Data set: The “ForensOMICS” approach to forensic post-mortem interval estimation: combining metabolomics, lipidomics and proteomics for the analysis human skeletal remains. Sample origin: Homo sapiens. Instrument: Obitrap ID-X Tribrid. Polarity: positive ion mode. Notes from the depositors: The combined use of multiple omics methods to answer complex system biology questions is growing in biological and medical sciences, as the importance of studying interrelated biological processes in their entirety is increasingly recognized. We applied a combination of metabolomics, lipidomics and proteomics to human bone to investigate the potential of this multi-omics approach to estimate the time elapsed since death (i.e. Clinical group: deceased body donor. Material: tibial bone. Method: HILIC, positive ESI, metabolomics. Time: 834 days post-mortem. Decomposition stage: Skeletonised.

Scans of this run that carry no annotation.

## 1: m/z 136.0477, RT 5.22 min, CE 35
90.9567 (7), 118.0396 (9), 136.0499 (100)

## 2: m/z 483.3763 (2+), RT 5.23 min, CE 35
133.0852 (57), 173.4625 (100), 177.1116 (35), 221.1375 (30), 340.2084 (29), 374.9855 (19), 635.3162 (21), 674.3998 (20), 882.0882 (22), 949.7208 (19)

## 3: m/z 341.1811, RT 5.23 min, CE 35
62.9938 (36), 70.0648 (67), 72.0803 (56), 86.0595 (100), 129.1016 (45), 143.1172 (46), 242.1487 (94), 320.1956 (38)

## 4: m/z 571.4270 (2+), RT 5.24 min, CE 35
133.0853 (100), 173.4557 (76), 173.4653 (83), 177.1111 (34), 185.4099 (17), 199.1245 (22), 221.1379 (36), 784.4929 (19), 874.8625 (18), 949.7148 (21)

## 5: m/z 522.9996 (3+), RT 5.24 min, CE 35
133.0852 (100), 147.3378 (38), 147.3464 (52), 147.3559 (46), 147.3640 (51), 147.3729 (47), 173.4608 (65), 177.1113 (43), 199.1240 (42), 472.2662 (32)

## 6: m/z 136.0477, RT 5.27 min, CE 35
60.9799 (3), 103.8496 (4), 115.0649 (3), 118.0393 (19), 123.8314 (4), 132.1613 (3), 136.0498 (100)

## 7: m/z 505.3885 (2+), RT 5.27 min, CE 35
133.0852 (70), 173.4584 (100), 173.4678 (18), 177.1112 (35), 199.1241 (11), 362.2206 (24), 362.7232 (11), 496.8765 (11), 797.5033 (11), 848.1550 (11)

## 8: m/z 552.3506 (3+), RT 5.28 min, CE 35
173.4585 (100), 177.1113 (33), 398.6982 (11), 469.6711 (14), 535.4553 (61), 694.0590 (13), 756.7763 (15), 880.7094 (13), 883.7223 (12), 1245.8771 (13)

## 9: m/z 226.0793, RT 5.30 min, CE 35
112.9611 (58), 146.0199 (60), 226.0793 (100)

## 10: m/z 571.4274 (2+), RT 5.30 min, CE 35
133.0853 (100), 134.0887 (16), 177.1112 (40), 221.1369 (18), 221.6388 (15), 428.7617 (21), 436.5287 (15), 608.4991 (14), 741.4689 (19), 790.4462 (15)

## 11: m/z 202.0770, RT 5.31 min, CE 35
58.9764 (3), 73.0615 (3), 102.0908 (3), 114.0705 (3), 118.0857 (4), 194.7943 (3), 202.0768 (100)

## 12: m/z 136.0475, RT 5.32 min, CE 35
64.0179 (5), 109.0103 (6), 118.0394 (12), 136.0499 (100)

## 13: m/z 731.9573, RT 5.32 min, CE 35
87.0440 (18), 89.0599 (100), 102.9397 (13), 133.0862 (58), 177.1119 (22), 261.2270 (12), 381.8017 (12), 402.8665 (14), 447.8477 (12), 603.6851 (13)

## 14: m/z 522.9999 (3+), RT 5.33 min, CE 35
133.0853 (92), 173.4586 (100), 177.1113 (41), 200.3458 (22), 221.1373 (26), 254.4022 (23), 393.2539 (23), 596.7866 (22), 729.1716 (28), 1238.9420 (27)

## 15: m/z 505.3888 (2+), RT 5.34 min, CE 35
133.0852 (76), 173.4541 (19), 173.4634 (100), 177.1115 (32), 221.1379 (36), 283.1740 (18), 362.2208 (39), 370.7354 (17), 451.4279 (16), 503.3026 (17)

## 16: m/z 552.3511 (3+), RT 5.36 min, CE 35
173.4566 (100), 173.4662 (65), 177.1112 (39), 198.5835 (21), 221.1374 (35), 249.0637 (18), 283.1745 (26), 535.4543 (82), 598.5887 (18), 1186.6864 (20)

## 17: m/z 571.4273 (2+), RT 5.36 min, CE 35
133.0853 (100), 147.3434 (17), 147.3529 (29), 147.3627 (27), 147.3713 (16), 173.4573 (20), 173.4643 (23), 177.1113 (18), 221.1378 (21), 428.7631 (27)

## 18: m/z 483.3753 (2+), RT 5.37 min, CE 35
133.0853 (19), 173.4625 (100), 177.1115 (13), 221.1370 (10), 240.8417 (9), 283.1734 (15), 324.3230 (10), 372.8925 (10), 743.0110 (9), 787.6562 (9)

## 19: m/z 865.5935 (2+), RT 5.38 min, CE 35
147.3452 (75), 147.3530 (77), 147.3624 (71), 147.3705 (53), 147.3788 (62), 173.4576 (100), 173.4651 (53), 296.6563 (57), 658.4949 (51), 1009.4005 (54)

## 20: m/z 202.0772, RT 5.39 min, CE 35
53.9509 (3), 86.0596 (7), 87.0628 (4), 97.9057 (3), 101.0007 (2), 129.0846 (5), 202.0769 (100)

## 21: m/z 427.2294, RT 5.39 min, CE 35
65.0537 (34), 66.0025 (36), 70.0648 (100), 81.0067 (36), 149.9135 (35), 165.1648 (36), 282.1438 (82), 339.1653 (79), 367.1656 (37), 384.7878 (36)

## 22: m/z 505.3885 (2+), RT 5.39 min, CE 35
133.0852 (74), 173.4577 (100), 173.4666 (25), 177.1113 (46), 221.1380 (29), 243.1494 (19), 245.1231 (14), 280.1893 (14), 503.3075 (19), 988.4082 (16)

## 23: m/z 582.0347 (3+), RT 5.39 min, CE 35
173.4600 (100), 177.1112 (61), 221.1374 (54), 282.2774 (99), 455.4163 (50), 537.5352 (99), 593.3398 (50), 605.0547 (51), 667.1709 (52), 672.6054 (52)

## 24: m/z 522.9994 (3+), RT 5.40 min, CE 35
133.0851 (100), 147.3326 (50), 147.3411 (49), 147.3496 (65), 147.3596 (85), 147.3674 (78), 173.4583 (80), 177.1115 (81), 221.1376 (95), 367.1012 (47)

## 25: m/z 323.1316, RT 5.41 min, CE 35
150.1908 (13), 180.8731 (12), 181.1113 (13), 202.9335 (13), 223.9052 (12), 323.1315 (100)

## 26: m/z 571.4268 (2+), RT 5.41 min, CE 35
117.0902 (17), 133.0852 (100), 134.0886 (19), 173.4549 (60), 173.4660 (70), 177.1113 (51), 221.6389 (19), 243.6522 (16), 309.1926 (18), 592.3604 (20)

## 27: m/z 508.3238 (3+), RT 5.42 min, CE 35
133.0853 (100), 173.4588 (72), 177.1112 (55), 221.1376 (19), 236.2039 (19), 286.6832 (18), 338.4866 (19), 346.8427 (19), 491.4306 (60), 660.6894 (20)

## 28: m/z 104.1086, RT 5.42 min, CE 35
58.0648 (12), 59.0726 (2), 60.0804 (41), 104.1064 (100)

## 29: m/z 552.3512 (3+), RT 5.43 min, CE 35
173.4621 (100), 177.1114 (15), 239.1467 (9), 243.1504 (11), 263.4756 (9), 314.9466 (9), 535.4555 (44), 827.1229 (10), 833.2501 (10), 1187.1683 (10)

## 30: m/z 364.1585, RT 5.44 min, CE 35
65.9752 (4), 79.9498 (5), 120.1574 (5), 239.8122 (5), 364.1584 (100)

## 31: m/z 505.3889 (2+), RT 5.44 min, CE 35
133.0851 (75), 173.4517 (21), 173.4610 (100), 177.1113 (34), 221.1371 (18), 362.2205 (30), 413.6306 (14), 547.3313 (27), 608.1629 (14), 749.5984 (15)

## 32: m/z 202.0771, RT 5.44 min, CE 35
87.1228 (3), 95.1109 (3), 202.0769 (100)

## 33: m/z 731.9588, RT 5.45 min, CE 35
87.0443 (15), 89.0601 (100), 133.0865 (65), 176.1946 (12), 177.1124 (13), 221.1389 (15), 488.3273 (13), 517.8668 (13), 621.2137 (13), 728.3625 (13)

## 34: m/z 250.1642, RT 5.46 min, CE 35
56.9942 (39), 58.9618 (46), 59.0488 (100), 73.9480 (43), 76.0752 (64), 92.8677 (49)

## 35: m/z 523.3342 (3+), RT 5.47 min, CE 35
133.0851 (100), 147.3501 (36), 147.3596 (54), 147.3689 (55), 147.3783 (34), 173.4565 (37), 173.4640 (50), 177.1111 (67), 221.1376 (31), 262.1887 (30)

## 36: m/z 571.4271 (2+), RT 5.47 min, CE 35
133.0851 (100), 134.0882 (16), 173.4561 (67), 173.4660 (49), 177.1116 (25), 221.1369 (34), 260.9871 (15), 330.8228 (16), 785.4894 (17), 905.6829 (25)

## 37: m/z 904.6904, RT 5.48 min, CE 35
133.0851 (100), 214.0556 (39), 215.1913 (42), 334.9534 (52), 488.1806 (48)

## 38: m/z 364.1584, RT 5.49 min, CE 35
91.0408 (2), 151.0959 (2), 163.9458 (2), 208.1048 (5), 224.1609 (2), 295.1552 (2), 319.1367 (3), 346.1465 (6), 364.1579 (100)

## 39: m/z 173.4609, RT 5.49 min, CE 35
96.9700 (86), 104.0670 (87), 109.0684 (95), 113.0699 (100)

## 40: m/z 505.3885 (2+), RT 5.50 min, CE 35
133.0852 (83), 173.4613 (100), 177.1113 (29), 199.1248 (16), 242.0393 (14), 327.0069 (15), 346.1362 (15), 362.2209 (42), 393.1080 (17), 679.4133 (14)

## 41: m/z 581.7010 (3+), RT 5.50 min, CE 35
147.3491 (60), 147.3569 (100), 147.3660 (50), 147.3752 (61), 173.4619 (79), 177.1116 (69), 201.9515 (35), 284.6386 (36), 376.2747 (43), 617.0089 (41)

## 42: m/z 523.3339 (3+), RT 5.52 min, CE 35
133.0853 (40), 173.4555 (83), 173.4652 (100), 177.1114 (34), 221.1367 (22), 331.9027 (16), 419.1860 (16), 551.1791 (17), 801.2501 (16), 965.4819 (16)

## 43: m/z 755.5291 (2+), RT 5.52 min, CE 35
133.0852 (38), 158.5401 (11), 171.7421 (11), 173.4567 (100), 173.4662 (58), 177.1110 (14), 209.7549 (12), 516.5546 (15), 1226.1871 (14), 1229.8737 (15)

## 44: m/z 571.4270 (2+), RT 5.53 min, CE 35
130.0529 (19), 133.0852 (100), 136.8950 (16), 164.2446 (18), 173.4589 (100), 177.1113 (75), 205.3728 (19), 218.5397 (18), 272.1636 (18), 313.0664 (20)

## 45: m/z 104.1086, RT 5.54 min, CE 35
58.0648 (16), 59.0726 (3), 60.0804 (51), 104.1064 (100)

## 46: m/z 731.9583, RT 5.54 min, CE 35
87.0416 (14), 87.0443 (47), 89.0598 (100), 133.0864 (76), 177.1125 (22), 438.0200 (15), 552.5132 (14), 586.9524 (14), 588.3279 (14), 635.8478 (15)

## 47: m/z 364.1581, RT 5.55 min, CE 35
67.0882 (4), 93.8717 (4), 104.0602 (4), 151.0959 (5), 153.1252 (4), 179.9457 (4), 208.1048 (4), 264.7308 (5), 346.1469 (5), 364.1585 (100)

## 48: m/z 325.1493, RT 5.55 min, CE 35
70.0647 (59), 76.3593 (8), 77.8336 (8), 79.2196 (9), 146.0854 (8), 147.5938 (8), 173.4605 (100), 175.6051 (9)

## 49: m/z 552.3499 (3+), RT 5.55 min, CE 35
173.4552 (56), 173.4647 (100), 177.1113 (37), 221.1382 (25), 235.3695 (18), 328.0035 (21), 341.2739 (19), 353.2164 (24), 415.6942 (19), 535.4553 (63)

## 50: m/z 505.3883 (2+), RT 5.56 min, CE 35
133.0853 (70), 173.4616 (100), 177.1116 (32), 199.1250 (14), 221.1371 (12), 362.2222 (15), 362.7238 (13), 503.3055 (15), 608.3838 (10), 827.7576 (10)

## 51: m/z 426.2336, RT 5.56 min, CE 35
70.0647 (100), 242.8540 (14), 296.1227 (39), 381.2129 (28)

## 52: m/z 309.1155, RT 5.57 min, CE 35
59.0489 (11), 59.9218 (4), 71.0603 (6), 71.0625 (4), 138.9461 (5), 231.2146 (5), 265.1265 (7), 309.1161 (100)

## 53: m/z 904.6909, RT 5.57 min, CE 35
95.9088 (40), 121.9736 (47), 129.1064 (55), 133.0853 (65), 138.9976 (61), 168.1071 (61), 223.0492 (78), 550.8945 (69), 888.6587 (100)

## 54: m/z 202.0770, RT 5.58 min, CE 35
71.9109 (3), 72.0658 (3), 95.0484 (4), 97.8860 (3), 127.8430 (3), 202.0769 (100)

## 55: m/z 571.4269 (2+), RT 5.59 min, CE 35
133.0852 (77), 173.4579 (100), 173.4671 (19), 177.1115 (41), 313.8216 (15), 342.3431 (16), 428.7606 (14), 563.4131 (28), 730.6681 (15), 785.4929 (16)

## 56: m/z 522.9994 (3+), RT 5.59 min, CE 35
133.0851 (47), 173.4595 (100), 177.1115 (14), 221.1370 (18), 243.1513 (16), 263.1976 (9), 307.1627 (9), 548.2881 (8), 604.6375 (10), 991.2414 (10)

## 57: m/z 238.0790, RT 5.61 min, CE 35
66.0461 (11), 71.0432 (11), 92.1263 (13), 238.0789 (100)

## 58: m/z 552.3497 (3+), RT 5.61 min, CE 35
173.4549 (24), 173.4636 (100), 177.1115 (35), 221.1374 (21), 363.2415 (19), 402.1176 (15), 424.0070 (15), 454.2200 (15), 535.4542 (56), 1655.1725 (16)

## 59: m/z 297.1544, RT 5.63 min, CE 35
70.0647 (100), 77.0267 (24), 137.9928 (22), 183.0753 (25), 193.0675 (22), 254.0481 (22), 289.8560 (24)

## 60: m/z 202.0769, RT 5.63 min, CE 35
62.9205 (3), 80.8713 (3), 98.9143 (5), 202.0768 (100)

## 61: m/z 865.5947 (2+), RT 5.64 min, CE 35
173.4585 (100), 173.4662 (49), 194.7842 (35), 290.7679 (35), 376.6014 (34), 542.9961 (40), 633.3791 (37), 758.9596 (37), 765.3525 (37), 1022.4338 (39)

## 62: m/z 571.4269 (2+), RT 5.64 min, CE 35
133.0852 (100), 134.0887 (27), 173.4556 (72), 173.4655 (87), 177.1112 (67), 221.1373 (44), 341.3404 (20), 697.4384 (30), 1058.8240 (21), 1077.0298 (20)

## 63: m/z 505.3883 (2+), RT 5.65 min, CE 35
133.0852 (100), 173.4568 (25), 173.4643 (22), 177.1111 (55), 199.1241 (39), 362.2212 (67), 362.7230 (22), 487.2785 (21), 496.8749 (19), 562.2374 (18)

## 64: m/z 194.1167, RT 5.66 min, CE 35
82.0646 (36), 113.9161 (6), 151.1222 (100), 179.1170 (48)

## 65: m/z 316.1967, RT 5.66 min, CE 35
59.0600 (19), 70.0647 (39), 72.0805 (16), 76.8941 (15), 100.8594 (16), 130.0861 (15), 145.0605 (14), 172.1070 (43), 243.2919 (15), 316.1965 (100)

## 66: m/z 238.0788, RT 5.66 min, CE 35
67.9724 (8), 125.0609 (8), 125.1630 (9), 238.0789 (100)

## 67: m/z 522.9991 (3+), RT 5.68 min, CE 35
133.0851 (100), 173.4603 (92), 177.1115 (77), 199.1246 (45), 260.5699 (38), 331.4560 (32), 452.5913 (29), 1297.2972 (32), 1335.4391 (29), 1474.2883 (39)

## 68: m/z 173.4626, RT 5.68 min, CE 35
71.9850 (100), 97.9396 (87), 117.1450 (99), 122.8422 (81), 129.0513 (91), 143.1844 (80), 163.2111 (80)

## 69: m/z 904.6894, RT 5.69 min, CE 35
130.8531 (31), 133.0850 (100), 153.9382 (30), 157.0181 (43), 173.0025 (42), 367.1873 (46), 565.5354 (42), 606.9786 (42), 624.1357 (41), 644.5021 (42)

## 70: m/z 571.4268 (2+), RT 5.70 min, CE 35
133.0852 (100), 173.4563 (69), 173.4678 (37), 177.1114 (36), 199.1251 (16), 221.1373 (35), 269.6577 (16), 352.7197 (16), 741.7884 (17), 911.5486 (17)

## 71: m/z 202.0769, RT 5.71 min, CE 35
192.9090 (3), 202.0768 (100)

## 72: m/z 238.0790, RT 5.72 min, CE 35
81.9288 (16), 84.9393 (14), 87.9476 (15), 136.0758 (15), 173.9084 (18), 174.1891 (16), 210.8622 (14), 238.0789 (100)

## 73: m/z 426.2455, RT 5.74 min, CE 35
70.0647 (100), 70.0669 (30), 85.8901 (30), 115.0860 (46), 190.0753 (32), 420.8826 (30)

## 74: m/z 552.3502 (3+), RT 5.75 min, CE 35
161.3071 (10), 173.4581 (100), 173.4672 (20), 177.1111 (27), 197.6304 (10), 199.1239 (23), 257.6759 (10), 535.4549 (78), 557.1248 (12), 605.8252 (11)

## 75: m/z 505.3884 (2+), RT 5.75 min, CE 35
133.0852 (100), 173.4564 (74), 173.4659 (61), 177.1115 (64), 221.1373 (30), 362.2216 (56), 499.0694 (21), 573.1873 (18), 591.3540 (32), 846.1475 (19)

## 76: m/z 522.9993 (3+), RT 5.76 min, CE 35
133.0852 (49), 173.4618 (100), 177.1113 (35), 199.1246 (13), 312.5210 (10), 344.7752 (10), 450.7632 (11), 506.9874 (12), 1390.8051 (12), 1496.7086 (11)

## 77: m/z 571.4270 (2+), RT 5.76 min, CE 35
133.0852 (89), 173.4630 (100), 177.1114 (45), 199.1241 (17), 221.1373 (25), 310.8081 (13), 563.4168 (14), 636.3846 (14), 816.7252 (13), 905.6827 (15)

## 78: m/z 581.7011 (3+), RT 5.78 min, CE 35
147.3467 (46), 147.3551 (62), 147.3634 (66), 173.4635 (61), 177.1113 (69), 242.1487 (57), 280.1288 (58), 282.2777 (70), 487.1640 (45), 537.5331 (100)

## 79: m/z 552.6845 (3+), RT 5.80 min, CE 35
155.0984 (35), 157.2273 (19), 173.4598 (54), 177.1112 (58), 199.1243 (24), 221.1376 (27), 265.1630 (26), 532.1247 (24), 535.4549 (100), 862.2057 (21)

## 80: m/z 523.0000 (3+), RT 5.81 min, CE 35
133.0852 (63), 173.4584 (100), 173.4685 (16), 177.1113 (36), 199.1244 (21), 221.1368 (24), 243.1506 (21), 376.4111 (14), 813.3391 (14), 1334.9873 (16)

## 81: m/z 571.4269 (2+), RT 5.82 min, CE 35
133.0852 (70), 173.4581 (100), 173.4676 (20), 177.1116 (22), 221.1368 (13), 221.6386 (14), 428.7616 (15), 563.4130 (19), 697.4386 (13), 949.7111 (14)

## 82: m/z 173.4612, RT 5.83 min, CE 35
50.9228 (70), 57.0455 (100), 85.1029 (85), 116.0703 (83), 117.8473 (84)

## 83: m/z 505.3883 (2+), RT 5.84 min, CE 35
133.0852 (100), 173.4547 (25), 173.4638 (81), 177.1112 (39), 221.1374 (18), 239.2005 (13), 362.2220 (34), 362.7223 (14), 547.3287 (14), 861.6613 (16)

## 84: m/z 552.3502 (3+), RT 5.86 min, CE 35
173.4609 (100), 174.8347 (23), 177.1114 (40), 177.6203 (25), 199.1243 (29), 221.1378 (22), 401.9358 (22), 514.0028 (25), 535.4548 (78), 1624.6422 (30)

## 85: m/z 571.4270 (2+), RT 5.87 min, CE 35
133.0853 (78), 173.4584 (100), 173.4677 (24), 177.1114 (50), 198.9273 (12), 221.1373 (16), 285.6587 (11), 428.7637 (16), 429.2637 (17), 591.3561 (14)

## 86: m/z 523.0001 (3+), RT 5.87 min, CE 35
133.0853 (51), 157.8569 (11), 173.4591 (100), 177.1113 (34), 221.1375 (14), 249.8873 (12), 312.7209 (14), 331.8145 (11), 826.0151 (13), 1556.0106 (14)

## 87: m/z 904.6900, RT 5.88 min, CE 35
129.9133 (28), 133.0853 (100), 168.1508 (39), 177.1113 (60), 244.1300 (40), 288.3387 (40), 351.3993 (42), 445.2496 (41), 471.5323 (44), 898.3372 (46)

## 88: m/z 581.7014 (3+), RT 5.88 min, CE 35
173.4547 (25), 173.4637 (100), 177.1112 (44), 281.2936 (26), 282.0388 (16), 282.2778 (30), 342.6142 (17), 489.9553 (17), 537.5315 (36), 1287.6102 (23)

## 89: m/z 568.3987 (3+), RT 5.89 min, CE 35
173.4561 (84), 173.4653 (100), 177.1111 (80), 218.8156 (32), 273.7227 (28), 313.3105 (30), 334.1481 (38), 357.3940 (28), 551.4506 (87), 620.0062 (36)

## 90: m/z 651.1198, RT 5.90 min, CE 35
87.0435 (78), 89.0593 (100), 91.0051 (30), 133.0854 (51), 234.9912 (30), 273.1470 (26), 582.8091 (31), 584.5998 (30)

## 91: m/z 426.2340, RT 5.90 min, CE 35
81.9943 (90), 84.9252 (85), 94.9473 (82), 102.0894 (84), 154.9297 (97), 249.7278 (94), 280.1117 (86), 294.0767 (88), 304.1028 (91), 349.6788 (100)

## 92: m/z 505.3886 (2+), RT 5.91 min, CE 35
133.0852 (51), 173.4577 (100), 173.4671 (28), 177.1112 (29), 221.1373 (13), 292.7507 (10), 362.2227 (16), 503.3044 (11), 547.3294 (15), 679.4039 (11)

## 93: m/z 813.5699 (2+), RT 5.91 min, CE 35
147.3432 (46), 147.3509 (66), 147.3597 (40), 147.3778 (38), 173.4612 (100), 262.1862 (39), 308.6926 (38), 580.2350 (37), 830.5801 (36), 1182.5509 (52)

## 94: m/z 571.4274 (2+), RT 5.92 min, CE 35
133.0853 (100), 173.4550 (39), 173.4645 (91), 177.1112 (45), 199.1241 (19), 199.6261 (16), 221.1366 (15), 389.4576 (14), 428.7623 (15), 453.6112 (15)

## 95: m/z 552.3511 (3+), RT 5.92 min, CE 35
160.9438 (19), 173.4595 (43), 177.1116 (66), 221.1376 (34), 353.2159 (22), 381.3618 (19), 418.2328 (24), 445.3846 (20), 535.4548 (100), 1567.3418 (25)

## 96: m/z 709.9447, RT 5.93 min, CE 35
87.0443 (20), 89.0598 (100), 133.0862 (51), 134.9270 (8), 177.1127 (20), 221.1389 (17), 440.2076 (12), 575.7294 (8), 593.8477 (7), 664.4613 (18)

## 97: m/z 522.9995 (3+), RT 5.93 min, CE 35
133.0851 (80), 168.1314 (13), 173.4551 (58), 173.4646 (100), 177.1114 (36), 199.1246 (12), 199.6272 (13), 221.1374 (21), 660.8695 (15), 1238.4707 (15)

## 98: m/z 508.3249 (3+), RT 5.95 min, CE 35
133.0852 (52), 173.4624 (100), 177.1113 (29), 221.1377 (20), 243.1502 (13), 255.1633 (12), 295.7596 (10), 420.1160 (10), 491.4291 (39), 556.7349 (11)

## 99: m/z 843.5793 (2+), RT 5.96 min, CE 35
173.4582 (100), 173.4676 (18), 179.4415 (7), 195.3619 (6), 212.8234 (8), 269.3501 (7), 300.2225 (7), 352.2252 (7), 362.1679 (8), 1273.1560 (8)

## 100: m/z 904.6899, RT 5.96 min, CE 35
122.1248 (41), 127.8889 (45), 133.0853 (100), 135.8194 (49), 140.9293 (50), 259.7207 (77), 313.7549 (79), 381.0061 (72), 742.5493 (73), 888.6654 (83)
